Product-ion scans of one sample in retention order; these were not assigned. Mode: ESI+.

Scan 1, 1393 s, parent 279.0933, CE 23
66.938, 7 | 202.089, 13 | 228.964, 14 | 279.093, 100

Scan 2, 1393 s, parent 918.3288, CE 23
213.076, 55 | 228.968, 100 | 449.671, 51 | 650.811, 56

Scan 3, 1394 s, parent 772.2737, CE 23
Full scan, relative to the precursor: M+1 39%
202.089, 88 | 221.085, 100 | 228.967, 71 | 299.860, 68 | 309.102, 77 | 355.345, 85 | 369.121, 92 | 375.194, 63 | 466.727, 56 | 506.128, 56 | 521.060, 59 | 522.957, 61 | 609.136, 56 | 654.601, 67 | 660.444, 72

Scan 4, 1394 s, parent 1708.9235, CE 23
182.375, 59 | 202.089, 100 | 222.512, 73 | 266.175, 68 | 281.887, 81 | 323.901, 67 | 556.525, 65 | 957.691, 80 | 1084.615, 93 | 1597.326, 65 | 1598.720, 88

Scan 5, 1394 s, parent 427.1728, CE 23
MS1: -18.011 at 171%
84.112, 15 | 202.090, 29 | 228.962, 75 | 263.856, 17 | 427.173, 100

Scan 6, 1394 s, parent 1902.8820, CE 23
157.092, 77 | 161.423, 88 | 197.989, 81 | 239.896, 88 | 395.571, 88 | 628.682, 100 | 640.666, 98 | 762.075, 86

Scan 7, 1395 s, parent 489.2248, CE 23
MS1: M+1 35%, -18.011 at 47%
100.097, 5 | 198.222, 6 | 408.464, 5 | 417.087, 5 | 439.404, 5 | 465.554, 4 | 480.712, 5 | 489.225, 100

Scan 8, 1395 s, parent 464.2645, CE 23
60.049, 59 | 111.029, 75 | 124.971, 61 | 182.189, 63 | 228.964, 100

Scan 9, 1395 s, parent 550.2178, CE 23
70.914, 39 | 102.977, 55 | 125.854, 49 | 183.800, 43 | 184.780, 46 | 202.090, 100 | 295.244, 48 | 397.775, 45 | 437.408, 45 | 489.396, 47 | 536.839, 44

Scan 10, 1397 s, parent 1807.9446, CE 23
168.338, 86 | 268.006, 72 | 289.999, 93 | 295.063, 77 | 295.857, 87 | 316.877, 74 | 491.595, 81 | 595.827, 84 | 1018.211, 93 | 1109.419, 96 | 1170.956, 85 | 1407.575, 100 | 1618.578, 83

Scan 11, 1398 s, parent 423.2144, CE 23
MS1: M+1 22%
53.017, 6 | 75.935, 6 | 105.117, 5 | 120.925, 7 | 129.948, 6 | 138.890, 6 | 180.169, 5 | 184.784, 5 | 202.078, 31 | 202.976, 7 | 224.811, 6 | 386.391, 7 | 402.658, 5 | 423.213, 100

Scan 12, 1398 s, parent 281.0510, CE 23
141.901, 12 | 174.835, 13 | 196.130, 12 | 202.078, 100 | 203.082, 16 | 281.051, 21

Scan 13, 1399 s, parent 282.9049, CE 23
53.940, 21 | 100.979, 23 | 141.142, 21 | 202.077, 100 | 228.970, 32

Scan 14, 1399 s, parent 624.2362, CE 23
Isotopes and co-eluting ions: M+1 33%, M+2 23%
88.978, 17 | 89.882, 18 | 91.943, 15 | 202.078, 100 | 451.215, 17 | 462.755, 15 | 497.385, 15 | 502.462, 17 | 517.663, 17 | 565.289, 18

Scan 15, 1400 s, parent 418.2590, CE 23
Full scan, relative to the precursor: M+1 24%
126.885, 83 | 218.946, 100 | 279.225, 85 | 324.232, 95

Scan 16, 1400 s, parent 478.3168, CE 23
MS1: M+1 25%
54.040, 74 | 59.914, 63 | 60.078, 65 | 134.867, 81 | 215.925, 72 | 319.967, 73 | 325.054, 68 | 398.136, 74 | 404.252, 100 | 424.499, 68

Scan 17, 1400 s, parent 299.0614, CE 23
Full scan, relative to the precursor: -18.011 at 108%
116.087, 70 | 201.081, 87 | 224.138, 62 | 225.127, 100 | 232.869, 64 | 299.061, 68

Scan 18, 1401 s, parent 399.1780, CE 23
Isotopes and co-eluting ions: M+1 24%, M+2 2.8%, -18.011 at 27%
55.964, 2 | 96.856, 2 | 99.883, 2 | 148.833, 2 | 213.162, 2 | 228.958, 2 | 228.970, 3 | 250.166, 2 | 396.815, 2 | 399.178, 100

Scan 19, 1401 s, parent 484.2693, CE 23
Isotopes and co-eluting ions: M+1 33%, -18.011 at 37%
202.090, 62 | 209.966, 32 | 445.312, 35 | 482.185, 35 | 484.276, 100

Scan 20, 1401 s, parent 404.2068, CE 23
50.850, 97 | 60.259, 86 | 71.836, 100 | 81.245, 86 | 99.284, 94 | 101.609, 93 | 116.153, 85 | 131.571, 95 | 132.237, 76 | 288.248, 80 | 319.766, 90

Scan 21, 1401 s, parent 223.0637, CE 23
78.980, 25 | 142.103, 20 | 223.064, 100

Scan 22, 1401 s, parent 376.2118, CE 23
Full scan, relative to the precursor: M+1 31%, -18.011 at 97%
64.051, 75 | 90.107, 76 | 137.062, 85 | 142.115, 92 | 158.929, 77 | 160.036, 78 | 177.048, 79 | 228.971, 100 | 242.723, 74 | 299.742, 84

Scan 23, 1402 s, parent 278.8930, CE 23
89.931, 81 | 228.966, 100 | 242.193, 87

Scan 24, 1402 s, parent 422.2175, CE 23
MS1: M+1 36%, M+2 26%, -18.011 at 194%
74.899, 83 | 161.184, 100 | 347.259, 89 | 377.002, 99

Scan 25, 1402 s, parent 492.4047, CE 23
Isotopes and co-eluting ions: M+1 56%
52.628, 91 | 52.742, 94 | 66.429, 89 | 82.594, 87 | 88.978, 93 | 169.524, 96 | 225.047, 100 | 270.177, 89

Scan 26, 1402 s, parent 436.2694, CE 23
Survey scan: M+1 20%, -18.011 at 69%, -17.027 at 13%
61.048, 47 | 228.968, 100 | 262.098, 44 | 311.013, 42 | 323.300, 46 | 358.662, 51

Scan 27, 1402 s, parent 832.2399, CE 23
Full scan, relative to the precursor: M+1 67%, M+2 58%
94.117, 8 | 103.073, 9 | 149.045, 11 | 211.114, 10 | 221.084, 19 | 239.095, 18 | 281.051, 20 | 299.061, 30 | 355.070, 100 | 415.038, 20 | 429.090, 16 | 438.189, 9

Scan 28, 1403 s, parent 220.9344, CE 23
90.977, 100 | 172.989, 14

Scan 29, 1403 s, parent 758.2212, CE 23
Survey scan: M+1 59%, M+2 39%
149.045, 13 | 166.999, 4 | 167.055, 6 | 202.089, 8 | 221.085, 13 | 225.043, 11 | 239.096, 13 | 244.204, 5 | 272.328, 4 | 281.051, 35 | 295.104, 9 | 299.062, 100 | 341.019, 12 | 355.070, 47 | 359.028, 35 | 415.036, 42 | 429.089, 57 | 503.107, 56 | 624.145, 6 | 700.301, 5 | 725.005, 5

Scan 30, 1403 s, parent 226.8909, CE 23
54.927, 58 | 121.100, 47 | 202.066, 80 | 226.891, 100

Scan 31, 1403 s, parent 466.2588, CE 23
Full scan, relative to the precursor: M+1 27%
82.986, 50 | 99.016, 55 | 202.089, 95 | 213.051, 52 | 228.964, 100

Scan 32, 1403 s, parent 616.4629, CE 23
88.979, 93 | 93.030, 100 | 192.110, 91 | 403.078, 98

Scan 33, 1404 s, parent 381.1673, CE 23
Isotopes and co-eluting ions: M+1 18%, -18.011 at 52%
119.018, 5 | 130.840, 6 | 201.071, 6 | 228.955, 5 | 228.970, 6 | 280.755, 5 | 381.167, 100

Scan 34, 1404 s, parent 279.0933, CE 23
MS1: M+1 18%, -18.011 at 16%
90.910, 7 | 119.157, 7 | 160.880, 9 | 202.090, 11 | 279.093, 100

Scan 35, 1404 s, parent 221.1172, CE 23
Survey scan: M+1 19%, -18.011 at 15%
90.977, 33 | 221.117, 100

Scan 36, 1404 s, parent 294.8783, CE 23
118.130, 43 | 164.920, 100 | 202.089, 80 | 232.791, 37

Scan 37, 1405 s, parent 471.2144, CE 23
112.958, 22 | 228.967, 36 | 236.783, 24 | 267.786, 26 | 330.081, 21 | 341.355, 22 | 471.212, 100

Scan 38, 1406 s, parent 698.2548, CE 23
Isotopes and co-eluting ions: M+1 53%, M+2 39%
76.093, 58 | 107.011, 80 | 118.027, 68 | 200.241, 65 | 214.876, 77 | 221.085, 70 | 228.963, 93 | 239.095, 71 | 295.104, 68 | 369.122, 100

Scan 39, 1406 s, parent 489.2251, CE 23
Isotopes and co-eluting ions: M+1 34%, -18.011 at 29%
53.910, 5 | 53.947, 5 | 74.068, 5 | 88.992, 5 | 91.070, 5 | 169.887, 6 | 191.851, 5 | 215.222, 5 | 224.852, 7 | 287.038, 5 | 489.225, 100

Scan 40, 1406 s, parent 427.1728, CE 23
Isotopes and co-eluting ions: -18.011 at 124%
70.978, 17 | 75.986, 16 | 84.918, 17 | 219.074, 15 | 343.924, 18 | 427.172, 100

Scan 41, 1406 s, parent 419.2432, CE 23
54.208, 67 | 58.253, 78 | 217.601, 100 | 271.668, 71

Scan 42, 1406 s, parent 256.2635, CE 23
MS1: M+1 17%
256.184, 1 | 256.263, 100

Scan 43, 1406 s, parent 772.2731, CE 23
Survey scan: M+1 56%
104.453, 22 | 128.478, 21 | 169.801, 19 | 176.317, 22 | 228.967, 100 | 237.552, 21 | 252.554, 19

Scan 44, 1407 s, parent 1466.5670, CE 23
150.980, 80 | 154.912, 77 | 276.834, 84 | 329.924, 86 | 483.032, 86 | 1190.236, 90 | 1247.829, 100

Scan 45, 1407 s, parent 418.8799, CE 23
59.087, 53 | 154.907, 52 | 162.100, 50 | 202.089, 100 | 228.967, 72 | 311.239, 59 | 336.773, 49 | 350.891, 95

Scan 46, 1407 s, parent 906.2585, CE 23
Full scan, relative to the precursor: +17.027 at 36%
207.127, 43 | 232.840, 41 | 347.711, 41 | 355.070, 100 | 356.229, 43 | 358.145, 41 | 359.029, 47 | 429.089, 85 | 700.820, 53 | 787.729, 46 | 792.417, 43 | 870.467, 47 | 903.508, 40

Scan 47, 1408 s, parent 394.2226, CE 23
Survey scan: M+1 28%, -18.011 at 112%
51.706, 64 | 59.552, 70 | 71.581, 67 | 81.857, 71 | 87.315, 66 | 88.978, 100 | 94.567, 65 | 97.979, 73 | 104.744, 63 | 124.567, 71 | 128.283, 65 | 178.602, 86 | 320.588, 73 | 357.711, 66

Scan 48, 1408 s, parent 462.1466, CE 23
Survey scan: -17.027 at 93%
60.084, 17 | 74.920, 21 | 75.940, 19 | 87.118, 19 | 119.015, 19 | 199.091, 22 | 202.089, 43 | 210.827, 20 | 228.966, 100 | 388.409, 22

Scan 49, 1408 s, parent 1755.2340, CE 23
421.253, 90 | 567.826, 82 | 634.424, 100 | 889.884, 82 | 934.766, 99 | 936.729, 89 | 1031.562, 90

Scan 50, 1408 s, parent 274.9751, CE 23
64.935, 88 | 70.077, 82 | 75.925, 78 | 96.869, 100 | 118.160, 93 | 182.856, 92 | 220.156, 84 | 269.245, 87

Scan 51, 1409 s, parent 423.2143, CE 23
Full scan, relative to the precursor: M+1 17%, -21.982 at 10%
67.928, 5 | 81.906, 5 | 99.022, 6 | 228.965, 12 | 260.246, 6 | 423.214, 100

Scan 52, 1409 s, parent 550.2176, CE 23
61.067, 71 | 95.019, 59 | 101.876, 71 | 114.096, 71 | 228.965, 100 | 243.812, 73 | 261.105, 64 | 343.847, 64 | 367.708, 64 | 395.897, 64

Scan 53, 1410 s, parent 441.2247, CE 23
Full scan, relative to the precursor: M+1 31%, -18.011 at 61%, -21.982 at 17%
75.918, 3 | 126.853, 3 | 129.908, 3 | 139.147, 3 | 202.089, 7 | 229.827, 3 | 231.280, 4 | 248.241, 3 | 441.224, 100

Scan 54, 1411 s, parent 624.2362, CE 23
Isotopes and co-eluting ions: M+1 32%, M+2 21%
81.709, 81 | 114.190, 94 | 166.385, 96 | 183.394, 100 | 414.478, 88 | 426.795, 92 | 465.981, 100

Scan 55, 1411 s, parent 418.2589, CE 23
67.013, 75 | 204.170, 97 | 221.938, 100 | 248.730, 73 | 265.872, 80

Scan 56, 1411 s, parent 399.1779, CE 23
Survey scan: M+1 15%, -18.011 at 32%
67.977, 2 | 77.997, 3 | 185.919, 2 | 228.968, 3 | 351.020, 2 | 399.178, 100

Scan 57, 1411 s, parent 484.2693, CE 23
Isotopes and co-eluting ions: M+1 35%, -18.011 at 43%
107.866, 51 | 123.881, 50 | 188.916, 58 | 261.904, 50 | 484.274, 100

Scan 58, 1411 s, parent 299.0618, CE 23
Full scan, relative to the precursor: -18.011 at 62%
78.977, 41 | 150.194, 49 | 175.968, 47 | 225.127, 100 | 299.062, 69

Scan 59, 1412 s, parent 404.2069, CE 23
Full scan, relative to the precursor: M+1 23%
228.967, 93 | 236.857, 65 | 353.945, 100 | 367.882, 55

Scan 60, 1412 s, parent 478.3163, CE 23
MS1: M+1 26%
74.018, 76 | 80.058, 84 | 89.927, 83 | 161.035, 95 | 387.358, 100

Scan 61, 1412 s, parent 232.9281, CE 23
50.965, 78 | 58.088, 100 | 87.107, 68 | 214.918, 97

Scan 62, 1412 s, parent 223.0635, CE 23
51.369, 19 | 54.318, 17 | 58.513, 21 | 65.677, 17 | 69.204, 17 | 70.248, 19 | 78.151, 17 | 134.667, 16 | 147.458, 22 | 169.744, 17 | 210.121, 18 | 223.064, 100

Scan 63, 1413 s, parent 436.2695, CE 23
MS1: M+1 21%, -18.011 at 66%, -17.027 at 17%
102.138, 23 | 104.987, 18 | 105.057, 18 | 156.994, 21 | 202.078, 100 | 203.084, 24 | 213.025, 24 | 228.963, 45 | 308.903, 22

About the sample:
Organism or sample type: Homo sapiens
Instrument: Thermo Orbitrap Exploris 240
Material: cultured fibroblast cells
Time: 24 hours post infection
Strain: HFF-hTERT fibroblasts
Treatment: HCMV infection (TB40/E-GFP)
This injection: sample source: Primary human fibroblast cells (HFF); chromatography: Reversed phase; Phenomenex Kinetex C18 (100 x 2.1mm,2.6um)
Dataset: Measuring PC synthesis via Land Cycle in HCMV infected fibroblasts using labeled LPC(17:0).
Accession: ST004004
